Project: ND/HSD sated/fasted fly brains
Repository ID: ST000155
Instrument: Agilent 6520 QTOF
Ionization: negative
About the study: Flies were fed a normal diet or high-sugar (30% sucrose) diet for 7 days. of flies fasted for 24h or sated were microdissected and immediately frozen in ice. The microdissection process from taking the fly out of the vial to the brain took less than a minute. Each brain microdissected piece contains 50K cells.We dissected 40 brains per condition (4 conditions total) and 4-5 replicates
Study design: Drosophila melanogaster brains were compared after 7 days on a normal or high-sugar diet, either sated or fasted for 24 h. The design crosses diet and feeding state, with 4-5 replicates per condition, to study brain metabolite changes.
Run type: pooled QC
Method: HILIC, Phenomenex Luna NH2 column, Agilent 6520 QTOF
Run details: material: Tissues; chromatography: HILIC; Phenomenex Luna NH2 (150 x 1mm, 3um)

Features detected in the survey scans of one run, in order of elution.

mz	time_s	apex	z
207.932	1390	1.7e3	-
171.139	1391	7.1e2	-
956.974	1392	1.5e3	-
232.975	1392	7.0e2	-
333.914	1398	7.9e2	-
487.279	1399	1.2e3	-
283.264	1402	7.7e2	-
255.231	1405	8.9e2	-
214.911	1405	7.0e2	-
968.005	1406	8.0e2	-
259.920	1408	2.5e3	-
243.899	1408	9.1e2	-
292.889	1412	7.2e2	-
197.805	1415	1.6e3	-
311.909	1415	1.1e3	-
193.056	1415	7.0e2	-
164.835	1416	8.5e2	-
183.885	1416	8.0e2	-
219.849	1419	7.4e2	-
183.883	1423	8.6e2	-
193.054	1427	7.0e2	-
162.838	1429	2.4e3	-
197.808	1429	2.3e3	-
195.810	1429	1.6e3	-
313.908	1429	1.4e3	-
183.881	1429	9.6e2	-
187.988	1430	7.9e2	-
425.080	1431	1.7e3	-
209.933	1431	1.2e3	-
165.836	1431	9.5e2	-
261.055	1432	9.6e2	-
199.803	1432	7.2e2	-
255.821	1433	2.1e3	-
440.872	1433	1.1e3	1
314.905	1434	2.2e3	-
243.900	1434	1.0e3	-
257.818	1436	1.8e3	-
208.068	1438	7.8e2	-
259.814	1438	7.7e2	-
311.909	1439	2.1e3	-
219.846	1439	1.6e3	-
260.917	1439	1.3e3	-
141.017	1439	1.1e3	-
171.137	1439	6.9e2	-
207.926	1440	1.8e3	-
329.923	1441	7.8e2	-
440.876	1443	9.3e2	-
140.011	1444	1.6e3	-
155.946	1444	1.3e3	-
221.843	1444	1.2e3	-
260.918	1446	1.2e3	-
255.233	1447	1.1e3	-
261.855	1447	9.7e2	-
234.922	1449	2.8e3	-
217.991	1450	7.8e2	-
217.001	1452	9.4e2	-
297.823	1454	1.5e3	-
338.894	1455	1.2e3	-
299.820	1456	1.1e3	-
156.944	1458	1.0e3	-
407.280	1459	1.9e3	-
285.903	1459	1.2e3	-
276.928	1460	7.0e2	-
176.043	1463	8.8e2	-
209.933	1463	8.3e2	-
285.101	1464	1.2e3	-
321.864	1466	1.3e3	-
208.070	1468	8.7e2	-
157.123	1469	1.3e3	-
260.916	1470	9.2e2	-
368.885	1470	8.3e2	-
289.908	1471	1.2e3	-
212.928	1472	1.4e3	-
442.867	1472	1.3e3	-
431.833	1472	8.8e2	-
238.914	1472	8.5e2	-
339.894	1472	7.5e2	-
175.955	1472	6.9e2	-
490.800	1473	1.7e3	-
432.831	1473	1.3e3	-
366.885	1474	2.8e3	-
368.880	1474	1.1e3	-
276.878	1474	8.7e2	-
594.771	1474	7.3e2	-
156.944	1475	2.1e3	-
290.905	1475	1.9e3	1
59.015	1475	1.1e3	-
372.866	1476	2.5e3	-
295.887	1476	1.4e3	-
216.909	1476	1.0e3	-
444.862	1476	8.8e2	-
237.916	1476	7.8e2	-
176.950	1478	2.5e3	-
536.806	1478	7.8e2	-
175.952	1478	7.7e2	-
408.282	1478	7.4e2	-
235.920	1479	2.5e3	-
430.834	1479	2.3e3	-
314.900	1479	1.9e3	1
275.880	1479	1.2e3	-
413.823	1480	1.0e3	-
168.042	1480	8.3e2	-
492.800	1480	7.4e2	-
138.933	1480	7.3e2	-
354.855	1481	1.7e3	-
296.884	1482	1.0e3	-
260.920	1482	7.8e2	-
313.902	1483	1.2e3	-
550.766	1484	8.6e2	-
259.918	1484	7.4e2	-
412.824	1485	2.2e3	-
214.914	1488	2.6e3	-
196.903	1488	2.0e3	-
321.866	1488	1.5e3	-
138.935	1488	6.9e2	-
353.857	1489	1.8e3	-
414.869	1489	1.6e3	-
285.900	1489	1.5e3	-
285.100	1489	1.1e3	-
233.061	1489	9.1e2	-
209.932	1489	8.0e2	-
365.887	1490	8.9e2	-
275.883	1490	8.6e2	-
312.980	1491	1.1e3	-
217.003	1491	7.6e2	-
534.808	1494	2.0e3	1
287.910	1494	1.7e3	-
397.862	1494	1.6e3	-
345.013	1494	8.0e2	-
242.081	1494	7.1e2	-
656.794	1494	7.0e2	-
193.053	1495	1.1e3	-
255.232	1496	1.1e3	-
594.776	1496	8.8e2	-
578.816	1497	1.1e3	-
475.841	1498	1.3e3	-
473.844	1498	1.1e3	-
318.888	1499	7.4e2	-
332.915	1500	7.7e2	-
207.069	1502	2.9e3	-
518.850	1502	1.2e3	1
500.841	1502	8.9e2	-
243.892	1502	7.9e2	-
441.870	1502	7.2e2	-
155.947	1503	2.6e3	-
335.902	1503	2.5e3	-
380.906	1503	8.1e2	-
186.975	1503	7.5e2	-
171.139	1503	7.0e2	-
439.877	1504	8.3e2	-
440.875	1507	1.5e3	-
259.922	1507	1.2e3	-
255.235	1507	9.4e2	-
165.913	1511	7.7e2	-
186.972	1511	7.6e2	-
1034.991	1512	1.5e3	-
330.915	1512	1.3e3	-
176.045	1517	9.1e2	-
261.856	1517	8.2e2	-
439.874	1518	7.6e2	-
257.925	1522	1.5e3	-
312.911	1523	2.7e3	-
314.906	1523	1.6e3	-
330.918	1523	1.5e3	-
461.268	1523	9.9e2	-
313.910	1525	8.7e2	-
311.911	1526	1.2e3	-
332.916	1526	8.8e2	-
297.825	1527	1.1e3	-
209.933	1528	7.4e2	-
276.929	1529	7.0e2	-
267.945	1530	1.2e3	-
306.076	1531	9.8e2	-
318.888	1531	7.1e2	-
311.906	1532	1.3e3	-
214.915	1532	1.3e3	-
255.232	1532	9.0e2	-
260.920	1532	7.6e2	-
207.070	1535	2.5e3	-
214.912	1541	1.2e3	-
490.800	1542	7.3e2	-
137.937	1542	7.0e2	-
430.832	1544	9.3e2	-
243.891	1544	8.6e2	-
293.889	1545	1.3e3	-
407.281	1546	1.2e3	-
207.068	1547	2.4e3	-
1000.924	1551	1.5e3	-
536.804	1554	8.1e2	-
186.973	1556	8.8e2	-
983.998	1556	7.3e2	-
414.874	1559	1.7e3	-
293.892	1560	1.9e3	-
267.944	1561	1.0e3	-
155.947	1562	2.4e3	-
398.863	1563	1.5e3	-
231.978	1563	1.2e3	-
442.872	1563	8.1e2	-
207.070	1564	2.8e3	-
311.904	1564	1.4e3	-
366.887	1565	1.6e3	-
207.923	1565	1.3e3	-
490.804	1565	1.0e3	-
371.868	1565	8.0e2	-
165.912	1566	1.2e3	-
261.856	1566	7.7e2	-
313.908	1566	7.6e2	-
255.233	1567	8.7e2	-
274.881	1568	1.4e3	-
276.930	1568	6.9e2	-
442.868	1569	9.4e2	-
208.074	1569	7.6e2	-
473.845	1570	1.2e3	-
691.976	1570	1.1e3	-
366.886	1572	1.4e3	-
173.077	1572	8.3e2	-
395.869	1573	1.7e3	-
439.876	1573	8.4e2	-
318.886	1573	6.9e2	-
234.923	1574	2.5e3	-
455.833	1574	7.9e2	-
209.932	1574	7.3e2	-
412.822	1575	1.3e3	-
1002.922	1575	1.3e3	-
176.045	1575	1.1e3	-
457.831	1575	7.2e2	-
578.817	1577	1.2e3	-
577.822	1578	6.9e2	-
330.917	1584	1.0e3	-
984.002	1584	7.6e2	-
209.935	1585	8.4e2	-
311.903	1587	1.0e3	-
259.923	1588	1.1e3	-
318.887	1590	7.7e2	-
330.912	1591	1.1e3	-
552.817	1591	1.0e3	-
536.805	1591	8.0e2	-
430.836	1592	1.5e3	-
259.919	1592	8.6e2	-
533.816	1592	7.0e2	-
352.858	1593	2.1e3	-
354.854	1593	7.4e2	-
255.236	1593	7.3e2	-
612.787	1593	7.0e2	-
306.076	1594	9.2e2	-
207.923	1594	7.6e2	-
311.906	1595	1.5e3	-
412.825	1595	1.5e3	-
656.793	1597	7.1e2	-
274.881	1598	1.4e3	-
440.879	1598	1.3e3	1
476.840	1599	1.4e3	-
594.776	1599	9.5e2	-
330.918	1599	9.4e2	-
267.946	1599	8.2e2	-
397.865	1600	2.0e3	-
475.842	1600	1.6e3	-
456.832	1600	1.6e3	-
473.843	1600	1.1e3	-
535.809	1600	1.0e3	-
490.801	1601	8.4e2	-
255.232	1601	8.0e2	-
165.915	1601	7.6e2	-
198.958	1603	7.3e2	-
416.966	1606	1.4e3	-
474.813	1607	2.9e3	-
554.781	1607	1.8e3	-
314.891	1607	1.8e3	-
652.755	1608	2.8e3	-
478.925	1608	2.3e3	-
508.935	1608	1.7e3	-
141.097	1608	1.6e3	-
536.941	1609	2.4e3	-
519.064	1609	2.1e3	-
961.968	1609	1.4e3	-
183.007	1609	1.4e3	-
645.924	1609	1.4e3	-
209.027	1609	1.4e3	-
832.069	1609	1.3e3	-
930.035	1609	1.2e3	-
680.124	1609	1.1e3	-
285.090	1610	2.7e3	-
290.045	1610	2.6e3	-
949.013	1610	2.5e3	-
83.058	1610	2.4e3	-
331.172	1610	2.4e3	-
760.078	1610	2.1e3	-
73.036	1610	2.0e3	-
127.081	1610	2.0e3	-
181.018	1610	2.0e3	-
170.052	1610	1.7e3	-
163.035	1610	1.5e3	-
486.943	1610	1.5e3	-
264.047	1610	1.4e3	-
157.129	1610	1.3e3	-
1002.096	1610	1.2e3	-
692.071	1610	1.1e3	-
1041.040	1610	1.1e3	-
202.079	1610	1.1e3	-
1012.985	1611	1.7e3	-
334.134	1611	1.7e3	-
175.953	1611	1.6e3	-
716.063	1611	1.6e3	-
778.097	1611	1.4e3	-
657.241	1611	1.3e3	-
235.106	1612	2.7e3	-
542.075	1612	2.4e3	-
199.011	1612	2.4e3	-
245.121	1612	2.4e3	-
653.284	1612	2.3e3	-
264.950	1612	2.3e3	-
399.107	1612	2.2e3	-
686.053	1612	2.2e3	-
391.169	1612	2.0e3	-
1185.091	1612	1.9e3	-
685.282	1612	1.8e3	-
338.074	1613	2.9e3	-
698.127	1613	2.6e3	-
387.554	1613	2.4e3	-
1171.165	1613	2.1e3	-
317.140	1613	1.8e3	-
423.178	1613	1.7e3	-
541.071	1613	1.6e3	-
405.167	1613	1.6e3	-
453.188	1613	1.5e3	-
290.973	1613	1.5e3	-
1155.173	1613	1.3e3	-
663.930	1613	1.2e3	-
521.989	1613	1.2e3	-
427.142	1614	2.6e3	-
403.189	1614	2.4e3	-
217.108	1614	2.3e3	-
319.123	1614	2.1e3	-
327.130	1614	2.1e3	-
314.176	1614	1.9e3	-
127.078	1614	1.8e3	-
1131.212	1614	1.8e3	-
850.131	1614	1.7e3	-
436.050	1614	1.5e3	-
777.114	1614	1.5e3	-
355.144	1615	2.6e3	-
286.159	1615	2.5e3	-
144.913	1615	2.4e3	-
345.170	1615	2.0e3	-
306.083	1615	1.7e3	-
497.214	1615	1.6e3	-
494.919	1615	1.6e3	-
199.773	1615	1.5e3	-
805.077	1615	1.5e3	-
491.200	1615	1.2e3	-
643.234	1615	1.1e3	-
383.158	1616	2.7e3	-
339.998	1616	2.7e3	-
615.307	1616	2.6e3	-
484.962	1616	2.0e3	-
320.829	1616	1.9e3	-
364.062	1616	1.9e3	-
258.115	1616	1.8e3	-
407.179	1616	1.8e3	-
441.173	1616	1.6e3	-
366.970	1616	1.4e3	-
728.152	1616	1.2e3	-
279.133	1617	2.9e3	-
286.150	1617	2.8e3	-
445.293	1617	2.7e3	-
528.057	1617	2.4e3	-
396.933	1617	2.3e3	-
693.124	1617	2.3e3	-
221.084	1617	2.3e3	-
476.001	1617	2.2e3	-
413.166	1617	2.0e3	-
389.970	1617	2.0e3	-
518.230	1617	1.9e3	-
161.897	1617	1.9e3	-
368.165	1617	1.8e3	-
425.165	1617	1.8e3	-
179.887	1617	1.7e3	-
453.207	1617	1.7e3	-
360.079	1617	1.6e3	-
573.163	1617	1.6e3	-
193.029	1617	1.5e3	-
176.886	1617	1.5e3	-
293.653	1617	1.5e3	-
575.266	1617	1.5e3	-
671.270	1617	1.4e3	-
160.895	1618	2.9e3	-
773.086	1618	2.8e3	-
393.189	1618	2.8e3	-
159.894	1618	2.6e3	-
179.038	1618	2.5e3	-
1147.207	1618	2.3e3	-
560.271	1618	2.2e3	-
402.899	1618	2.1e3	-
253.140	1618	1.9e3	-
272.130	1618	1.7e3	-
390.963	1618	1.7e3	-
156.937	1618	1.6e3	-
293.793	1618	1.6e3	-
197.896	1618	1.6e3	-
547.246	1618	1.5e3	-
